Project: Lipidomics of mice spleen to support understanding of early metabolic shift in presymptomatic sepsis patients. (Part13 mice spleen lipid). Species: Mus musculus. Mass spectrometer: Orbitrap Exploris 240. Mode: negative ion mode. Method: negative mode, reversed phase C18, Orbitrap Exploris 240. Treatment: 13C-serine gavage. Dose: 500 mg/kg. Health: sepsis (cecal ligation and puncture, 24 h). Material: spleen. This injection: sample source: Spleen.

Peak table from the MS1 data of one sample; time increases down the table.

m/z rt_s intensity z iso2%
530.086 51 4.9e5 - -
414.995 51 4.3e5 - -
327.993 51 2.9e5 - -
540.115 51 2.6e5 - -
477.964 52 1.2e6 1 53
325.996 52 4.1e5 - -
336.025 52 3.1e5 - -
309.174 52 3.0e5 - -
652.062 52 1.4e6 1 30
623.109 52 5.8e5 1 44
642.033 52 5.1e5 1 61
568.128 52 3.1e5 1 -
311.169 53 1.3e6 1 5
299.026 53 1.3e6 - -
441.937 53 9.0e5 1 -
313.078 53 8.0e5 1 15
606.057 53 6.6e5 1 26
497.954 53 5.4e5 1 70
456.005 53 4.6e5 1 -
396.001 53 4.6e5 1 -
479.030 53 4.2e5 1 -
651.122 53 4.2e5 1 32
401.051 53 3.9e5 - -
300.026 53 3.0e5 - -
756.073 53 2.4e5 - -
445.059 53 2.4e5 1 -
433.043 53 2.0e5 - -
525.988 53 1.9e5 - -
335.223 53 1.9e5 - -
472.055 53 1.7e5 - -
470.978 54 6.3e5 1 17
445.976 54 6.3e5 1 -
451.966 54 6.3e5 1 -
297.047 54 6.1e5 - -
507.983 54 4.6e5 1 24
473.055 54 4.4e5 1 21
460.950 54 4.0e5 1 48
697.128 54 3.3e5 - -
497.034 54 2.2e5 - -
403.048 54 2.1e5 - -
678.080 54 1.9e5 1 -
353.200 54 1.9e5 - -
716.052 54 1.7e5 - -
666.059 55 8.7e5 1 45
210.012 55 3.1e5 - -
443.985 55 1.1e6 1 -
423.927 55 9.6e5 1 72
211.010 55 1.8e5 - -
473.073 57 2.4e5 1 -
325.184 58 1.0e6 1 -
293.179 58 3.5e5 - -
224.027 58 3.4e5 1 -
225.025 58 3.4e5 - -
221.842 59 3.0e5 - -
501.099 59 4.1e5 1 -
205.840 59 2.2e5 - -
207.837 59 2.0e5 - -
612.330 60 1.2e6 1 -
551.983 60 4.4e5 1 -
497.910 60 2.3e5 - -
533.059 61 5.5e5 - -
507.975 61 3.8e5 - -
489.050 61 8.2e5 1 19
219.845 61 5.0e5 - -
562.012 61 4.3e5 1 30
359.084 61 3.6e5 1 -
519.006 61 2.3e5 1 32
518.003 61 2.1e5 - -
474.998 61 2.0e5 1 -
295.228 62 3.8e5 - -
493.242 62 3.4e5 1 -
475.053 62 2.2e5 - -
565.011 62 1.8e5 - -
533.998 63 6.9e5 1 28
756.072 63 4.8e5 1 39
656.318 63 2.1e5 - -
718.288 63 2.0e5 - -
343.227 63 9.4e5 1 -
517.935 63 6.6e5 1 -
870.044 63 6.1e5 - -
452.072 63 2.6e5 - -
754.094 63 2.6e5 - -
477.050 63 2.5e5 - -
479.046 63 2.1e5 - -
573.032 63 2.1e5 - -
536.946 63 2.0e5 - -
425.053 64 1.4e6 1 49
203.087 64 6.9e5 - -
801.139 64 6.4e5 - -
203.074 64 3.4e5 - -
571.054 64 2.6e5 1 -
345.031 64 2.6e5 - -
449.043 64 2.0e5 - -
516.024 64 1.9e5 - -
845.164 65 8.8e5 1 65
864.089 65 8.7e5 1 83
553.048 65 8.3e5 1 19
519.995 65 7.6e5 1 -
544.997 65 5.2e5 1 -
547.073 65 5.2e5 1 -
475.071 65 4.1e5 1 81
470.019 65 3.8e5 - -
826.117 65 3.5e5 1 -
519.078 65 3.4e5 1 -
509.967 65 2.8e5 1 -
538.315 65 2.6e5 - -
546.074 65 2.4e5 - -
471.020 65 2.2e5 - -
423.073 65 1.9e5 - -
589.978 65 1.8e5 - -
560.982 65 1.8e5 - -
536.967 65 1.7e5 - -
489.014 65 1.6e6 1 19
552.273 65 1.2e6 1 -
571.973 65 1.1e6 1 53
582.002 65 1.0e6 1 28
507.938 65 6.3e5 1 56
814.061 65 6.2e5 1 -
530.023 65 5.7e5 1 -
784.993 65 3.5e5 - -
517.969 65 3.5e5 1 33
614.346 65 2.8e5 - -
441.222 65 2.6e5 - -
600.007 65 2.4e5 - -
632.318 65 2.1e5 - -
487.021 65 1.9e5 - -
201.071 65 1.8e5 - -
221.155 66 3.8e5 - -
568.265 66 3.0e5 - -
630.236 66 2.9e5 - -
534.968 66 2.9e5 - -
515.958 67 6.9e5 1 -
339.200 67 5.4e5 1 -
419.050 67 3.2e5 - -
499.907 67 2.3e5 - -
760.243 67 2.2e5 1 -
435.197 67 2.0e5 - -
549.009 67 1.7e5 - -
345.243 67 2.5e5 - -
446.089 67 1.8e5 - -
444.093 67 1.8e5 - -
476.278 68 6.0e5 1 -
562.012 68 5.7e5 1 21
526.294 68 5.3e5 1 -
551.983 68 5.2e5 1 -
533.059 69 7.2e5 1 25
609.038 70 4.7e5 1 29
590.346 70 3.2e5 1 -
355.028 71 3.3e5 - -
321.244 71 2.9e5 1 -
554.289 71 2.8e5 1 -
553.980 71 2.4e5 - -
221.842 72 3.9e5 - -
207.837 72 2.6e5 - -
297.047 73 3.7e5 - -
205.840 73 2.7e5 - -
607.077 74 3.7e5 1 35
626.002 74 2.6e5 1 70
549.053 74 2.9e5 1 -
636.031 74 2.4e5 1 30
526.294 74 1.7e5 - -
518.004 76 9.0e5 1 -
497.946 76 7.4e5 1 82
283.031 76 6.2e5 - -
501.940 76 1.9e5 1 -
563.033 76 5.4e5 1 -
215.868 77 2.1e5 - -
473.282 78 9.7e5 1 6
219.845 78 5.9e5 - -
616.361 78 2.7e5 1 -
347.259 80 5.6e5 1 -
341.049 80 3.4e5 - -
299.002 80 2.7e5 - -
255.233 80 2.1e5 - -
489.259 80 2.0e5 1 -
587.960 80 1.4e6 1 105
499.072 80 1.1e6 1 54
210.950 80 1.0e6 - -
375.041 80 7.8e5 - -
426.031 80 4.7e5 1 55
980.108 80 3.9e5 1 74
221.025 80 3.6e5 - -
581.997 80 3.1e5 1 -
551.069 80 2.9e5 1 31
904.111 80 2.8e5 1 54
571.971 80 2.3e5 1 -
544.997 80 2.2e5 - -
579.064 81 1.2e6 1 -
417.135 81 1.2e6 1 5
463.095 81 8.3e5 1 -
256.955 81 8.0e5 - -
597.988 81 6.2e5 1 58
563.069 81 5.1e5 1 36
436.059 81 4.8e5 1 42
591.955 81 4.2e5 1 -
608.318 81 4.0e5 1 -
493.242 81 3.9e5 - -
670.288 81 3.5e5 1 -
509.100 81 3.4e5 - -
526.091 81 3.3e5 1 -
507.061 81 2.5e5 1 -
515.956 81 2.5e5 1 -
549.988 81 2.3e5 - -
818.180 81 2.2e5 1 -
480.309 81 2.1e5 - -
738.275 81 1.9e5 1 -
446.088 81 1.9e5 - -
511.962 82 1.0e6 1 81
528.309 82 7.9e5 1 12
549.016 82 1.9e5 1 -
581.958 83 1.3e6 1 59
591.986 83 6.6e5 1 -
571.929 83 4.4e5 - -
573.926 83 3.9e5 - -
493.133 83 2.1e5 - -
902.131 84 4.8e5 1 -
447.064 84 1.3e6 1 21
225.008 84 1.0e6 - -
298.047 84 5.1e5 - -
299.044 84 3.8e5 - -
663.997 84 2.4e5 - -
963.098 84 2.4e5 1 -
962.098 84 2.0e5 - -
641.377 84 1.9e5 - -
431.033 84 1.8e5 - -
627.067 85 1.2e6 1 29
645.992 85 1.1e6 - -
600.008 85 1.1e6 1 -
621.092 85 9.3e5 1 23
656.020 85 7.8e5 1 40
203.087 85 7.5e5 - -
619.017 85 5.4e5 1 -
604.043 85 5.3e5 1 -
551.087 85 5.2e5 1 25
974.155 85 4.5e5 1 -
203.074 85 3.4e5 - -
674.026 85 3.0e5 1 -
620.093 85 2.8e5 - -
500.092 85 2.5e5 - -
201.071 85 2.2e5 - -
551.013 85 2.0e5 - -
562.040 85 2.0e5 - -
623.029 85 1.7e5 - -
632.997 85 1.7e5 - -
509.100 86 1.6e6 1 30
566.346 86 1.4e6 1 -
225.025 86 1.4e6 - -
241.056 86 1.4e6 - -
497.093 86 1.1e6 1 41
581.061 86 7.8e5 1 -
507.121 86 7.3e5 1 -
487.112 86 4.9e5 - -
445.084 86 4.7e5 - -
491.090 86 4.0e5 - -
544.039 86 3.9e5 - -
433.103 86 3.5e5 - -
526.090 86 3.1e5 - -
607.007 86 2.7e5 - -
488.113 86 2.7e5 - -
419.050 86 2.7e5 - -
561.041 86 2.5e5 - -
594.098 86 2.5e5 - -
313.078 86 2.3e5 - -
635.002 86 1.8e5 - -
590.041 86 7.4e5 1 36
594.014 86 6.5e5 1 -
549.091 86 4.1e5 1 -
1440.273 86 3.0e5 1 56
545.039 86 2.4e5 - -
640.017 86 1.9e5 - -
1021.159 86 1.7e5 - -
647.990 87 7.5e5 1 22
556.304 87 5.9e5 1 -
646.992 87 5.1e5 - -
645.072 87 5.1e5 1 31
583.985 87 4.1e5 1 -
688.039 87 1.7e5 - -
621.957 88 5.1e5 1 -
593.097 88 3.8e5 - -
608.988 88 6.5e5 1 64
623.955 88 5.7e5 1 57
485.338 89 6.3e5 1 -
478.294 90 1.4e6 1 6
678.978 90 1.2e6 1 -
677.981 90 2.9e5 - -
524.299 90 2.1e5 1 -
787.320 90 1.9e5 1 -
426.103 91 1.1e6 1 58
462.080 91 5.7e5 1 97
447.064 91 5.3e5 - -
225.008 91 4.0e5 - -
591.987 91 3.8e5 1 30
417.207 91 2.1e5 - -
563.033 92 1.2e6 1 27
581.958 92 7.5e5 1 55
637.052 92 4.2e5 1 24
655.977 92 2.1e5 1 66
592.362 92 1.9e5 - -
653.086 92 2.6e5 1 -
609.059 93 4.5e5 1 43
627.981 93 2.9e5 1 72
571.929 93 2.3e5 1 95
493.069 93 2.1e5 1 26
663.958 94 4.1e5 1 94
449.043 94 3.3e5 1 23
609.036 94 2.7e5 1 -
371.066 94 2.2e5 1 23
521.082 94 2.2e5 1 34
655.061 95 1.2e6 1 37
673.987 95 4.7e5 1 69
684.015 95 2.2e5 1 41
436.283 97 1.4e6 1 4
219.175 99 2.7e5 1 -
681.096 99 2.7e5 1 41
700.021 99 1.7e5 1 71
655.976 100 2.3e5 1 75
683.057 101 1.5e6 1 33
567.088 101 7.4e5 1 36
691.953 101 6.3e5 1 94
701.982 101 3.7e5 1 68
521.082 101 2.3e5 1 33
695.948 101 1.9e5 1 -
683.921 101 1.8e5 1 51
462.299 102 6.4e5 1 5
637.053 103 4.2e5 1 35
547.093 103 1.9e5 1 32
533.041 103 2.7e5 1 19
596.010 107 1.0e6 1 57
606.038 107 4.5e5 1 29
217.866 107 1.9e5 - -
257.819 107 1.8e5 - -
491.998 108 1.5e6 1 47
502.027 108 9.7e5 1 18
485.963 108 2.1e5 1 -
481.969 109 9.3e5 1 76
445.079 109 6.6e5 1 -
367.185 109 3.3e5 1 -
541.981 109 3.0e5 1 63
440.027 109 2.9e5 1 20
371.066 109 2.3e5 1 18
523.056 109 2.2e5 1 16
506.050 109 1.8e5 1 46
607.077 109 1.3e6 1 33
626.002 109 9.3e5 1 67
563.069 109 4.6e5 1 27
636.031 109 3.9e5 1 35
655.060 109 2.8e5 1 49
581.994 109 2.7e5 1 61
651.108 109 1.8e5 1 -
673.985 109 1.7e5 1 59
447.062 110 4.4e5 1 22
661.978 110 2.4e5 1 53
357.014 110 2.0e5 1 19
221.842 111 4.3e5 - -
207.837 111 3.4e5 - -
205.840 112 3.1e5 - -
215.868 112 2.6e5 - -
637.052 113 7.3e5 1 35
655.977 113 5.0e5 1 75
647.945 113 2.0e5 - -
341.049 113 3.1e5 - -
666.005 113 2.5e5 1 -
219.845 114 6.2e5 - -
256.955 115 7.2e5 - -
636.349 115 2.1e5 1 -
221.025 115 3.4e5 - -
698.320 115 1.7e5 1 -
210.950 116 8.5e5 - -
645.948 118 2.7e5 - -
367.185 119 4.5e5 - -
441.301 119 2.9e5 - -
203.087 119 1.1e6 - -
697.973 119 9.7e5 1 49
371.065 119 9.4e5 1 18
299.027 119 7.6e5 - -
695.976 119 6.6e5 1 -
683.005 119 6.4e5 1 76
623.108 119 4.3e5 1 -
693.034 119 3.6e5 - -
658.004 119 3.2e5 - -
1184.171 119 2.5e5 1 -
300.026 119 2.3e5 - -
607.137 120 1.2e6 1 36
720.011 120 1.0e6 1 84
695.109 120 6.9e5 1 30
683.055 120 6.4e5 1 -
625.105 120 5.7e5 1 35
719.092 120 5.0e5 - -
667.116 120 4.3e5 1 58
1122.192 120 4.3e5 1 -
507.121 120 4.2e5 - -
720.092 120 3.9e5 1 -
618.057 120 3.8e5 1 -
731.039 120 3.3e5 - -
681.024 120 3.1e5 1 -
502.859 120 3.0e5 - -
201.071 120 2.5e5 - -
678.026 120 2.4e5 - -
594.378 120 2.2e5 - -
1158.167 120 2.1e5 - -
